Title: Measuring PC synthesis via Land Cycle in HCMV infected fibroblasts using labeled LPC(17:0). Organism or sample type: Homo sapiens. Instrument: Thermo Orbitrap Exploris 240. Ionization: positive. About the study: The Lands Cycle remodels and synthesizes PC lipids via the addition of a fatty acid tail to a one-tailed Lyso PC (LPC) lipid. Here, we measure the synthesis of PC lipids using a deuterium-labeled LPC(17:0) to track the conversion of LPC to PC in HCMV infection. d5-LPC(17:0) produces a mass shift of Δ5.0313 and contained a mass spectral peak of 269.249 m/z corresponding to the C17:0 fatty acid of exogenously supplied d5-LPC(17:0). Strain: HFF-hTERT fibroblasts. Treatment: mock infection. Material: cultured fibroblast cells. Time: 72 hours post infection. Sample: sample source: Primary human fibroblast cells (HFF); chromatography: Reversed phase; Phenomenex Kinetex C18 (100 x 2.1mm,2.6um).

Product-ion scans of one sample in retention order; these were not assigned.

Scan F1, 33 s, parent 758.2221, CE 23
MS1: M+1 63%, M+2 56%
> (91.057 m/z, 4.5)
> (149.045 m/z, 10.0)
> (167.056 m/z, 7.1)
> (221.085 m/z, 15.0)
> (225.043 m/z, 14.9)
> (239.095 m/z, 16.9)
> (281.051 m/z, 27.7)
> (295.105 m/z, 7.6)
> (299.062 m/z, 100.0)
> (341.017 m/z, 7.9)
> (355.070 m/z, 39.5)
> (359.029 m/z, 35.3)
> (415.037 m/z, 36.9)
> (428.016 m/z, 3.5)
> (429.088 m/z, 55.3)
> (443.795 m/z, 3.7)
> (503.107 m/z, 49.8)
> (758.224 m/z, 5.7)

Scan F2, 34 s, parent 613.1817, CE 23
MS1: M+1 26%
> (144.917 m/z, 26.9)
> (154.840 m/z, 25.8)
> (194.826 m/z, 29.2)
> (215.096 m/z, 30.2)
> (329.681 m/z, 33.6)
> (355.072 m/z, 39.2)
> (356.070 m/z, 98.3)
> (357.068 m/z, 81.7)
> (358.069 m/z, 100.0)
> (386.924 m/z, 32.9)
> (593.777 m/z, 28.8)

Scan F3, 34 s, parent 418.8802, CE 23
> (58.882 m/z, 85.1)
> (61.279 m/z, 90.0)
> (70.472 m/z, 85.6)
> (130.169 m/z, 92.5)
> (139.930 m/z, 88.0)
> (170.749 m/z, 100.0)
> (196.098 m/z, 93.1)
> (259.375 m/z, 99.0)

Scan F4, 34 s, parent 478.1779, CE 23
> (52.500 m/z, 78.2)
> (78.429 m/z, 83.4)
> (129.920 m/z, 75.3)
> (229.603 m/z, 77.7)
> (302.726 m/z, 100.0)
> (450.935 m/z, 77.2)

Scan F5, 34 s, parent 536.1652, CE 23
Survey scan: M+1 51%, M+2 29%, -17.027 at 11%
> (56.995 m/z, 27.2)
> (63.991 m/z, 30.4)
> (170.872 m/z, 36.0)
> (238.878 m/z, 34.5)
> (248.190 m/z, 34.0)
> (278.942 m/z, 27.6)
> (281.052 m/z, 43.2)
> (299.061 m/z, 100.0)
> (386.982 m/z, 32.0)
> (415.037 m/z, 58.0)
> (461.067 m/z, 35.6)
> (503.106 m/z, 86.3)

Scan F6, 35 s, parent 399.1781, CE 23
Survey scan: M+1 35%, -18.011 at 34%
> (53.583 m/z, 2.1)
> (63.427 m/z, 1.9)
> (64.374 m/z, 2.6)
> (68.322 m/z, 2.4)
> (69.864 m/z, 2.0)
> (78.692 m/z, 2.2)
> (104.226 m/z, 2.0)
> (110.322 m/z, 2.5)
> (120.585 m/z, 2.4)
> (141.797 m/z, 2.4)
> (239.573 m/z, 2.4)
> (241.764 m/z, 2.2)
> (243.703 m/z, 2.3)
> (250.718 m/z, 2.5)
> (399.178 m/z, 100.0)

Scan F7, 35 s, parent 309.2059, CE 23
> (70.039 m/z, 86.0)
> (135.015 m/z, 78.9)
> (174.191 m/z, 85.2)
> (205.024 m/z, 100.0)

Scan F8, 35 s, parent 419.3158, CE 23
> (55.051 m/z, 93.9)
> (75.004 m/z, 99.6)
> (90.943 m/z, 94.9)
> (356.125 m/z, 100.0)
> (393.162 m/z, 99.5)

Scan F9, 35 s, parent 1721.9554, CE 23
> (201.885 m/z, 21.0)
> (202.089 m/z, 40.9)
> (206.186 m/z, 21.5)
> (285.053 m/z, 20.2)
> (343.501 m/z, 20.2)
> (349.794 m/z, 19.3)
> (570.796 m/z, 21.9)
> (811.014 m/z, 22.8)
> (1721.951 m/z, 100.0)

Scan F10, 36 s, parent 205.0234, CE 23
> (88.978 m/z, 22.1)
> (102.876 m/z, 8.9)
> (146.844 m/z, 9.4)
> (205.023 m/z, 100.0)

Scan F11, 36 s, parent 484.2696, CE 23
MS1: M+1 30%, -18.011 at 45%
> (64.952 m/z, 56.9)
> (142.003 m/z, 50.9)
> (164.823 m/z, 53.8)
> (173.218 m/z, 51.7)
> (185.117 m/z, 50.0)
> (202.066 m/z, 100.0)
> (228.795 m/z, 52.2)
> (270.932 m/z, 48.5)
> (324.383 m/z, 50.4)
> (484.275 m/z, 77.7)

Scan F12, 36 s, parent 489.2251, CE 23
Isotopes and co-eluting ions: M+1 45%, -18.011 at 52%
> (52.954 m/z, 5.4)
> (155.950 m/z, 6.0)
> (157.074 m/z, 5.8)
> (198.983 m/z, 6.7)
> (348.689 m/z, 5.8)
> (365.190 m/z, 5.5)
> (418.996 m/z, 6.3)
> (425.835 m/z, 6.0)
> (489.225 m/z, 100.0)

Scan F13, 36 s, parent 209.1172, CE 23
> (135.080 m/z, 79.6)
> (209.117 m/z, 100.0)

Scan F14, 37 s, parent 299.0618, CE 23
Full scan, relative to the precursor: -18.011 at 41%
> (81.003 m/z, 56.2)
> (93.024 m/z, 39.1)
> (111.843 m/z, 43.0)
> (111.899 m/z, 42.6)
> (198.041 m/z, 48.5)
> (233.853 m/z, 44.1)
> (267.239 m/z, 43.0)
> (299.061 m/z, 100.0)

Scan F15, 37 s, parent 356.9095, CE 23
> (89.050 m/z, 100.0)
> (131.165 m/z, 87.0)
> (152.185 m/z, 91.6)
> (203.071 m/z, 78.8)
> (276.111 m/z, 76.9)

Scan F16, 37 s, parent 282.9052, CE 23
> (96.076 m/z, 85.7)
> (109.107 m/z, 100.0)
> (147.095 m/z, 93.3)

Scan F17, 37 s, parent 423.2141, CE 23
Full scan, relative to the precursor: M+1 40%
> (88.978 m/z, 6.6)
> (186.779 m/z, 6.9)
> (382.672 m/z, 7.5)
> (423.214 m/z, 100.0)

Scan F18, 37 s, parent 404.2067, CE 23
> (52.397 m/z, 85.6)
> (53.090 m/z, 90.2)
> (59.584 m/z, 86.9)
> (85.624 m/z, 81.1)
> (223.688 m/z, 100.0)
> (225.615 m/z, 90.3)

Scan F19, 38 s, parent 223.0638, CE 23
> (116.839 m/z, 9.7)
> (154.113 m/z, 9.2)
> (219.769 m/z, 10.0)
> (223.064 m/z, 100.0)

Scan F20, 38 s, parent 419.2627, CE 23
> (50.179 m/z, 77.8)
> (54.338 m/z, 88.6)
> (55.384 m/z, 94.1)
> (66.807 m/z, 86.4)
> (67.358 m/z, 80.2)
> (86.508 m/z, 81.7)
> (119.301 m/z, 80.0)
> (183.353 m/z, 78.2)
> (314.174 m/z, 100.0)
> (349.425 m/z, 81.6)

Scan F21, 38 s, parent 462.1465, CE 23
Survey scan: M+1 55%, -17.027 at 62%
> (53.004 m/z, 84.6)
> (60.614 m/z, 85.5)
> (77.536 m/z, 94.8)
> (107.737 m/z, 82.0)
> (119.364 m/z, 83.5)
> (126.672 m/z, 89.0)
> (273.509 m/z, 100.0)
> (290.404 m/z, 95.8)
> (312.073 m/z, 80.8)

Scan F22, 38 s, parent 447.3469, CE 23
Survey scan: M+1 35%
> (56.997 m/z, 79.0)
> (59.899 m/z, 92.3)
> (103.955 m/z, 83.4)
> (166.015 m/z, 100.0)
> (167.823 m/z, 81.8)
> (392.397 m/z, 90.9)
> (410.035 m/z, 82.1)

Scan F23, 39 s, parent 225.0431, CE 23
> (50.375 m/z, 25.6)
> (58.431 m/z, 23.7)
> (108.205 m/z, 24.2)
> (160.609 m/z, 27.1)
> (183.767 m/z, 26.4)
> (184.731 m/z, 22.6)
> (206.290 m/z, 27.6)
> (225.043 m/z, 100.0)

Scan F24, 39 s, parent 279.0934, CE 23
> (88.978 m/z, 19.2)
> (193.217 m/z, 17.9)
> (225.941 m/z, 15.6)
> (279.094 m/z, 100.0)

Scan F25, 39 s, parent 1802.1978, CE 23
> (745.982 m/z, 79.2)
> (1078.212 m/z, 85.3)
> (1129.401 m/z, 100.0)
> (1129.906 m/z, 77.9)

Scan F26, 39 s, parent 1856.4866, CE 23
> (157.664 m/z, 80.6)
> (159.077 m/z, 72.0)
> (163.650 m/z, 67.7)
> (269.590 m/z, 70.6)
> (454.112 m/z, 82.9)
> (533.816 m/z, 86.6)
> (633.195 m/z, 93.2)
> (644.707 m/z, 84.1)
> (861.230 m/z, 72.1)
> (1179.463 m/z, 100.0)

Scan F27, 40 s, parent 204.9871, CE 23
> (88.978 m/z, 16.1)
> (204.987 m/z, 100.0)

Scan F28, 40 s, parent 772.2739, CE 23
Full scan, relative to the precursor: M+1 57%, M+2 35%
> (100.934 m/z, 71.4)
> (120.120 m/z, 75.6)
> (178.114 m/z, 77.0)
> (221.084 m/z, 87.9)
> (239.096 m/z, 100.0)
> (440.102 m/z, 84.6)
> (474.572 m/z, 72.1)
> (490.499 m/z, 79.9)

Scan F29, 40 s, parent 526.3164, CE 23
> (66.647 m/z, 73.1)
> (78.915 m/z, 100.0)
> (79.785 m/z, 76.6)
> (129.971 m/z, 86.4)
> (493.754 m/z, 81.2)

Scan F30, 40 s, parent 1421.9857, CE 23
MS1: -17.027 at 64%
> (166.876 m/z, 11.4)
> (396.141 m/z, 10.7)
> (426.010 m/z, 11.4)
> (481.880 m/z, 11.4)
> (626.676 m/z, 13.7)
> (1098.077 m/z, 11.1)
> (1421.979 m/z, 100.0)
